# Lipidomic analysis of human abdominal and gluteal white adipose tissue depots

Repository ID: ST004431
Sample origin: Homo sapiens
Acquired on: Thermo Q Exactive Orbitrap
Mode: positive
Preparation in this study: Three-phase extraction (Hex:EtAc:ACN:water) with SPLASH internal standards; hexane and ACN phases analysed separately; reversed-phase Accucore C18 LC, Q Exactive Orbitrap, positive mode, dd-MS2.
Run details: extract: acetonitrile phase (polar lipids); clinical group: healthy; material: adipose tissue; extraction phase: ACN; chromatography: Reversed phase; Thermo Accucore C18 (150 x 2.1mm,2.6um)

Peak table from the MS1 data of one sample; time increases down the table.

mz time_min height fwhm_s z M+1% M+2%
309.2060 5.62 7.0e4 131 - - -
300.8960 5.66 3.1e5 348 - - -
480.4272 5.66 2.8e5 11 - - -
1036.7738 5.66 2.1e5 42 1 50 -
261.1491 5.66 1.8e5 16 - - -
290.8672 5.66 1.5e5 367 - - -
493.1232 5.66 1.2e5 69 - - -
804.5033 5.66 1.0e5 75 - - -
507.3675 5.66 9.9e4 19 - - -
453.8622 5.66 8.9e4 343 - - -
354.8952 5.66 7.8e4 251 - - -
357.1477 5.71 5.8e5 16 - - -
371.1633 5.71 4.2e5 16 - - -
840.6574 5.71 4.1e5 11 - - -
266.1732 5.71 4.1e5 13 - - -
790.5598 5.71 3.3e5 16 - - -
788.5445 5.71 2.7e5 24 - - -
343.1322 5.71 2.4e5 13 - - -
481.2553 5.71 2.4e5 11 - - -
992.7472 5.71 2.3e5 45 1 61 -
425.1352 5.71 2.2e5 16 - - -
439.1512 5.71 1.9e5 16 - - -
385.1789 5.71 1.8e5 13 - - -
310.3110 5.71 1.3e5 16 - - -
365.2781 5.71 1.2e5 16 - - -
426.8425 5.71 1.1e5 321 - - -
817.5764 5.71 1.1e5 43 - - -
411.1197 5.71 1.0e5 16 - - -
814.5594 5.71 9.9e4 29 - - -
688.4990 5.71 9.7e4 11 - - -
518.4064 5.71 9.2e4 75 - - -
255.1597 5.71 8.7e4 351 - - -
490.3752 5.71 8.3e4 13 - - -
507.1392 5.71 8.1e4 16 - - -
405.3008 5.71 7.8e4 35 - - -
260.1578 5.71 7.7e4 134 - - -
697.4383 5.71 7.6e4 13 - - -
562.8184 5.71 7.3e4 29 - - -
282.2798 5.71 7.2e4 104 - - -
315.2536 5.71 7.0e4 27 - - -
545.4617 5.71 6.9e4 69 - - -
257.1905 5.71 6.9e4 27 - - -
749.3997 5.75 2.2e5 19 - - -
352.2466 5.75 1.5e5 370 - - -
659.2887 5.75 1.4e5 24 - - -
474.3800 5.75 1.1e5 96 - - -
464.8959 5.75 7.7e4 171 - - -
300.2175 5.75 7.6e4 131 - - -
370.1290 5.75 6.7e4 19 - - -
259.1909 5.79 4.9e5 11 - - -
767.3892 5.79 2.8e5 83 1 47 -
948.7211 5.79 2.5e5 51 1 62 -
783.5757 5.79 2.0e5 24 1 61 -
504.3888 5.79 1.9e5 56 - - -
436.4004 5.79 1.8e5 19 - - -
430.3901 5.79 1.5e5 24 - - -
389.2551 5.79 1.0e5 281 - - -
521.8506 5.79 8.0e4 184 - - -
478.1792 5.84 2.5e5 53 1 40 26
385.2750 5.84 1.3e5 51 - - -
311.9297 5.84 1.2e5 318 - - -
432.2815 5.84 1.1e5 426 - - -
461.8302 5.84 9.8e4 337 - - -
538.1460 5.84 7.6e4 35 - - -
328.2487 5.84 7.5e4 364 - - -
494.3426 5.88 4.9e5 11 - - -
461.3643 5.88 4.8e5 48 2 43 -
521.3782 5.88 4.6e5 11 - - -
498.3010 5.88 4.4e5 11 - - -
510.3926 5.88 4.1e5 11 - - -
904.6949 5.88 3.6e5 45 1 50 -
517.3081 5.88 3.3e5 11 - - -
829.6177 5.88 2.9e5 21 1 55 -
823.6047 5.88 2.9e5 11 - - -
412.3066 5.88 2.8e5 16 2 38 -
495.3265 5.88 2.6e5 8 - - -
519.3602 5.88 2.2e5 13 - - -
640.3944 5.88 2.0e5 222 2 60 -
427.2831 5.88 9.7e4 24 - - -
692.8364 5.88 9.1e4 214 - - -
307.8574 5.88 8.9e4 345 - - -
448.3364 5.88 8.8e4 16 - - -
506.3692 5.88 7.8e4 37 - - -
277.2169 5.88 6.2e4 206 - - -
546.8327 5.88 6.2e4 48 - - -
298.3111 5.93 2.4e5 16 - - -
824.6632 5.93 2.0e5 21 1 70 -
392.3741 5.93 1.2e5 64 - - -
860.6683 5.97 4.8e5 48 1 48 14
479.3738 5.97 1.4e5 13 - - -
816.6421 6.02 3.8e5 48 1 51 -
485.3613 6.02 2.0e5 21 - - -
397.3196 6.02 1.2e5 11 - - -
568.4257 6.02 1.1e5 14 - - -
273.1855 6.02 5.2e4 27 - - -
567.4205 6.06 1.7e5 11 - - -
482.2889 6.06 1.3e5 53 - - -
419.3322 6.06 1.0e5 16 - - -
772.6161 6.11 4.1e5 48 1 40 -
417.8038 6.11 5.4e4 19 - - -
417.3474 6.11 5.1e4 29 - - -
497.2595 6.15 1.3e5 37 - - -
553.8966 6.15 7.9e4 19 - - -
481.2854 6.20 4.1e5 43 - - -
334.8764 6.20 5.7e4 126 - - -
728.5896 6.24 3.8e5 51 1 45 -
427.2659 6.24 7.6e4 80 - - -
441.8885 6.24 7.4e4 155 - - -
421.3363 6.24 6.8e4 45 - - -
317.1157 6.29 6.7e4 51 - - -
623.4543 6.29 5.1e4 21 - - -
684.5638 6.33 4.6e5 43 1 37 -
707.5951 6.33 3.3e5 13 - - -
751.6212 6.33 3.0e5 19 1 44 -
454.4630 6.33 9.9e4 37 - - -
747.3635 6.33 8.5e4 45 - - -
560.8735 6.33 8.1e4 158 - - -
439.8170 6.33 7.6e4 206 - - -
469.3938 6.33 6.3e4 217 - - -
457.2726 6.37 4.9e5 53 1 34 -
686.5222 6.37 2.7e5 11 - - -
395.2891 6.37 6.1e4 144 - - -
346.8808 6.37 5.9e4 128 - - -
801.5539 6.42 4.2e5 11 - - -
731.3894 6.42 2.5e5 51 1 41 41
726.4341 6.42 1.3e5 35 - - -
499.3053 6.42 7.8e4 51 - - -
374.8400 6.42 5.1e4 37 - - -
284.9109 6.42 4.5e4 19 - - -
438.3467 6.46 4.3e5 11 - - -
741.4940 6.46 4.1e5 19 - - -
744.4450 6.46 3.4e5 32 1 53 -
640.5371 6.46 3.2e5 45 1 44 -
750.4031 6.46 1.0e5 19 - - -
772.4769 6.46 9.3e4 16 - - -
743.5023 6.46 7.8e4 21 - - -
546.4378 6.46 5.7e4 27 - - -
598.4456 6.46 5.4e4 21 - - -
437.4363 6.46 5.2e4 37 - - -
580.4199 6.46 4.8e4 24 - - -
696.4356 6.51 4.8e5 13 1 44 -
716.4023 6.51 4.4e5 16 1 67 -
409.3112 6.51 4.3e5 11 - - -
711.4468 6.51 3.1e5 13 - - -
694.4200 6.51 1.6e5 13 - - -
324.3269 6.51 1.3e5 67 - - -
732.3765 6.51 1.2e5 11 - - -
739.4780 6.51 1.1e5 16 - - -
615.4887 6.51 5.9e4 64 - - -
656.5108 6.51 5.9e4 13 - - -
511.8209 6.51 5.8e4 91 - - -
589.8386 6.51 5.3e4 104 - - -
257.1632 6.51 5.2e4 67 - - -
292.8642 6.51 5.2e4 126 - - -
639.3656 6.55 4.5e5 11 - - -
695.4275 6.55 3.1e5 13 - - -
774.5667 6.55 2.7e5 32 1 46 -
319.2272 6.55 1.6e5 11 - - -
386.4001 6.55 1.4e5 35 - - -
373.9007 6.55 6.7e4 118 - - -
301.2938 6.55 6.4e4 126 - - -
453.3443 6.55 6.0e4 64 - - -
466.3813 6.55 5.2e4 24 - - -
411.1201 6.55 5.2e4 128 - - -
376.2707 6.55 4.9e4 110 - - -
272.2227 6.55 4.8e4 16 - - -
341.2331 6.55 4.7e4 45 - - -
370.2959 6.55 4.6e4 51 - - -
596.5111 6.60 3.7e5 37 1 36 -
800.5818 6.60 1.5e5 64 1 50 -
446.8890 6.60 7.1e4 211 - - -
412.8542 6.60 6.7e4 115 - - -
557.3467 6.60 5.4e4 16 - - -
287.1493 6.60 5.4e4 120 - - -
552.3929 6.60 4.5e4 11 - - -
798.5661 6.64 1.3e5 43 - - -
285.2431 6.64 4.8e4 56 - - -
467.3511 6.68 3.3e5 11 - - -
427.3584 6.68 2.6e5 11 - - -
324.2176 6.68 1.4e5 367 - - -
490.8707 6.68 7.0e4 225 - - -
818.5924 6.68 6.4e4 24 - - -
300.2177 6.68 6.3e4 139 - - -
293.1745 6.68 6.2e4 168 - - -
642.4719 6.68 4.7e4 56 - - -
454.8665 6.68 4.5e4 88 - - -
552.4849 6.73 3.0e5 43 1 34 -
471.2885 6.73 1.6e5 40 - - -
512.3856 6.73 1.2e5 11 - - -
513.3894 6.73 8.1e4 64 - - -
495.8909 6.73 7.9e4 46 - - -
274.2747 6.73 5.0e4 128 - - -
417.3475 6.73 4.5e4 19 - - -
442.1261 6.73 4.2e4 22 - - -
897.5646 6.77 4.6e5 8 - - -
447.3842 6.77 1.8e5 13 - - -
518.4063 6.77 1.0e5 86 - - -
478.8450 6.77 7.2e4 233 - - -
396.9080 6.77 5.2e4 86 - - -
270.2150 6.77 4.7e4 99 - - -
409.3112 6.82 3.5e5 11 - - -
399.3482 6.82 6.6e4 54 - - -
556.4224 6.82 6.6e4 24 - - -
439.8727 6.82 5.3e4 29 - - -
284.9108 6.82 5.0e4 86 - - -
337.2360 6.82 5.0e4 16 - - -
295.2125 6.82 4.7e4 40 - - -
647.3850 6.82 4.7e4 35 - - -
252.2176 6.82 4.6e4 24 - - -
565.4058 6.86 3.6e5 14 - - -
508.4587 6.86 3.4e5 40 1 35 -
573.8511 6.86 9.8e4 273 - - -
641.8391 6.86 8.1e4 209 - - -
301.9009 6.86 5.4e4 153 - - -
482.8566 6.86 5.0e4 107 - - -
465.3203 6.86 4.9e4 14 - - -
261.0931 6.86 4.8e4 54 - - -
478.3905 6.91 4.3e5 56 1 37 -
799.5693 6.91 6.5e4 38 - - -
504.8604 6.96 1.3e5 283 - - -
375.8450 6.96 7.1e4 139 - - -
488.3595 6.96 5.7e4 118 - - -
408.9201 6.96 5.6e4 150 - - -
426.3952 6.96 5.4e4 22 - - -
502.4114 7.00 2.0e5 40 1 31 -
434.3762 7.00 1.7e5 11 - - -
485.3616 7.00 1.3e5 16 - - -
460.3646 7.00 1.0e5 115 - - -
456.3579 7.00 9.5e4 16 - - -
263.2376 7.00 5.6e4 193 - - -
327.2537 7.04 4.6e5 43 1 18 -
464.4322 7.04 2.7e5 43 1 26 -
447.9051 7.04 2.6e5 281 - - -
352.8983 7.04 2.3e5 286 - - -
436.8717 7.04 1.9e5 321 - - -
437.8761 7.04 1.7e5 283 - - -
562.8189 7.04 6.7e4 190 - - -
759.5745 7.04 5.1e4 19 - - -
423.3288 7.04 4.9e4 21 - - -
363.2534 7.04 4.3e4 24 - - -
514.3766 7.04 4.1e4 30 - - -
647.5137 7.09 4.0e5 16 1 40 -
420.8859 7.09 2.9e5 278 - - -
326.3425 7.09 2.3e5 54 1 25 -
517.9038 7.09 1.3e5 64 - - -
530.4429 7.09 1.2e5 51 - - -
369.8886 7.09 1.0e5 305 - - -
659.2886 7.09 8.4e4 64 - - -
365.2784 7.09 7.5e4 48 - - -
964.7833 7.09 7.0e4 16 - - -
683.3681 7.09 6.9e4 54 - - -
546.8329 7.09 6.7e4 120 - - -
260.1579 7.09 6.6e4 142 - - -
966.7986 7.09 6.5e4 14 - - -
802.5960 7.09 6.5e4 32 - - -
507.1392 7.09 6.2e4 193 - - -
558.8584 7.09 5.7e4 107 - - -
252.9978 7.09 4.6e4 16 - - -
401.2186 7.09 4.3e4 22 - - -
488.8737 7.13 2.0e5 270 - - -
501.3334 7.13 1.9e5 11 - - -
515.8931 7.13 1.9e5 259 - - -
371.1022 7.13 1.7e5 30 - - -
294.9396 7.13 1.7e5 311 - - -
556.8613 7.13 1.6e5 254 - - -
971.7533 7.13 1.4e5 24 1 49 -
612.1654 7.13 1.2e5 27 1 48 -
422.8826 7.13 1.0e5 270 - - -
494.8305 7.13 8.6e4 294 - - -
969.7395 7.13 8.3e4 13 - - -
355.0707 7.13 7.7e4 16 - - -
294.2412 7.13 7.5e4 54 - - -
558.4738 7.13 6.2e4 16 - - -
445.1216 7.13 6.0e4 13 - - -
427.8476 7.13 5.8e4 131 - - -
265.2169 7.13 5.4e4 142 - - -
532.8833 7.13 5.1e4 75 - - -
470.8533 7.13 4.5e4 37 - - -
362.9270 7.18 4.9e5 311 - - -
647.4242 7.18 2.9e5 11 - - -
358.8548 7.18 1.2e5 351 - - -
710.4922 7.18 1.2e5 11 - - -
272.9450 7.18 1.1e5 340 - - -
400.4161 7.18 8.7e4 40 - - -
389.5891 7.18 6.1e4 46 - - -
390.3227 7.18 5.6e4 179 - - -
786.6021 7.18 5.4e4 45 - - -
784.5862 7.18 5.3e4 62 - - -
368.2207 7.18 4.8e4 86 - - -
760.5837 7.18 4.7e4 27 - - -
495.8350 7.18 4.7e4 86 - - -
304.8962 7.18 4.4e4 27 - - -
253.1805 7.22 5.1e5 11 - - -
368.8835 7.22 2.3e5 345 - - -
427.3583 7.22 1.3e5 21 - - -
624.8488 7.22 1.1e5 270 - - -
410.8572 7.22 1.1e5 270 - - -
640.8356 7.22 5.9e4 153 - - -
420.2979 7.22 5.1e4 51 - - -
420.4060 7.27 2.3e5 46 1 24 -
572.8480 7.27 9.0e4 302 - - -
403.3792 7.27 7.9e4 43 - - -
259.9163 7.27 4.8e4 54 - - -
326.2335 7.27 4.2e4 40 - - -
391.1082 7.27 4.2e4 43 - - -
252.2177 7.31 4.1e4 40 - - -
443.8332 7.36 6.5e4 147 - - -
439.8730 7.36 5.3e4 62 - - -
628.8609 7.36 4.0e4 51 - - -
776.5803 7.40 1.0e5 16 - - -
270.9782 7.40 9.9e4 305 - - -
526.3627 7.40 6.1e4 32 - - -
417.8040 7.40 5.3e4 35 - - -
641.3981 7.40 4.8e4 53 - - -
469.2955 7.40 4.5e4 13 - - -
428.8396 7.40 4.2e4 19 - - -
915.6709 7.44 9.0e4 11 - - -
550.8452 7.44 3.7e4 43 - - -
537.3148 7.49 2.3e5 11 - - -
583.3789 7.49 2.1e5 252 1 24 -
379.9174 7.49 1.9e5 283 - - -
426.3228 7.49 1.5e5 19 - - -
851.6376 7.49 1.3e5 19 - - -
473.3612 7.49 1.1e5 13 - - -
359.3529 7.49 7.5e4 53 - - -
859.6085 7.49 7.3e4 13 - - -
419.3527 7.49 5.8e4 11 - - -
409.2725 7.49 5.7e4 123 - - -
427.2659 7.49 5.0e4 13 - - -
376.3795 7.53 7.8e4 43 - - -
496.5105 7.53 5.9e4 53 - - -
255.1961 7.53 5.8e4 61 - - -
561.3648 7.53 5.7e4 51 - - -
381.3351 7.53 5.3e4 13 - - -
283.2272 7.53 4.5e4 40 - - -
435.3272 7.58 1.7e5 11 - - -
378.9014 7.58 6.2e4 198 - - -
592.4725 7.58 5.3e4 11 - - -
269.1754 7.58 4.3e4 45 - - -
431.3532 7.62 4.3e5 13 - - -
485.3399 7.62 2.3e5 11 - - -
505.8648 7.62 1.2e5 256 - - -
317.8862 7.62 1.1e5 431 - - -
752.5245 7.62 9.1e4 11 - - -
651.8679 7.62 8.1e4 238 - - -
505.3519 7.62 5.8e4 51 - - -
340.9325 7.62 5.5e4 104 - - -
362.2908 7.62 4.9e4 56 - - -
415.1067 7.62 4.7e4 27 - - -
370.2958 7.62 4.4e4 75 - - -
527.3688 7.62 3.5e4 19 - - -
449.3572 7.67 1.9e5 40 - - -
427.3794 7.67 1.4e5 29 - - -
556.3653 7.67 1.0e5 24 1 44 -
472.4380 7.67 9.7e4 29 - - -
582.3809 7.67 9.6e4 13 - - -
336.1294 7.67 9.1e4 222 - - -
444.4061 7.67 8.9e4 32 - - -
561.3203 7.67 7.3e4 19 - - -
311.2574 7.67 6.9e4 169 - - -
719.8559 7.67 5.3e4 145 - - -
342.8694 7.67 5.1e4 137 - - -
626.8464 7.67 5.0e4 24 - - -
616.4609 7.67 4.7e4 24 - - -
708.8220 7.67 4.6e4 51 - - -
614.8200 7.67 4.5e4 67 - - -
689.4975 7.67 4.1e4 16 - - -
479.1076 7.67 3.8e4 21 - - -
661.5295 7.71 3.6e5 13 1 43 -
425.3639 7.71 2.1e5 51 1 32 -
778.5399 7.71 2.0e5 35 1 56 -
470.4216 7.75 1.1e5 51 - - -
307.1910 7.75 8.3e4 80 - - -
630.8063 7.75 5.4e4 99 - - -
353.2692 7.75 4.5e4 112 - - -
477.0980 7.75 4.4e4 30 - - -
514.3771 7.75 4.3e4 21 - - -
557.4459 7.75 4.2e4 27 - - -
506.4220 7.80 2.6e5 38 1 34 -
801.5860 7.80 6.5e4 24 - - -
760.8239 7.80 4.5e4 61 - - -
415.2124 7.80 4.2e4 21 - - -
461.3639 7.84 4.5e5 40 - - -
414.4318 7.84 2.6e5 32 1 31 -
419.3528 7.84 1.2e5 13 - - -
463.3200 7.84 6.2e4 30 - - -
337.2744 7.84 6.2e4 19 - - -
709.8265 7.84 5.4e4 126 - - -
252.0508 7.84 4.0e4 43 - - -
598.4451 7.84 4.0e4 16 - - -
804.5555 7.89 3.8e5 30 1 48 -
790.5609 7.89 2.0e5 19 - - -
499.3207 7.89 1.4e5 32 1 44 -
770.8524 7.89 5.4e4 126 - - -
687.5452 7.93 1.6e5 24 1 34 -
719.5717 7.93 7.5e4 14 - - -
735.3990 7.93 4.1e4 19 - - -
787.8434 7.93 3.5e4 16 - - -
352.3582 7.98 8.4e4 38 - - -
317.1156 7.98 7.2e4 136 - - -
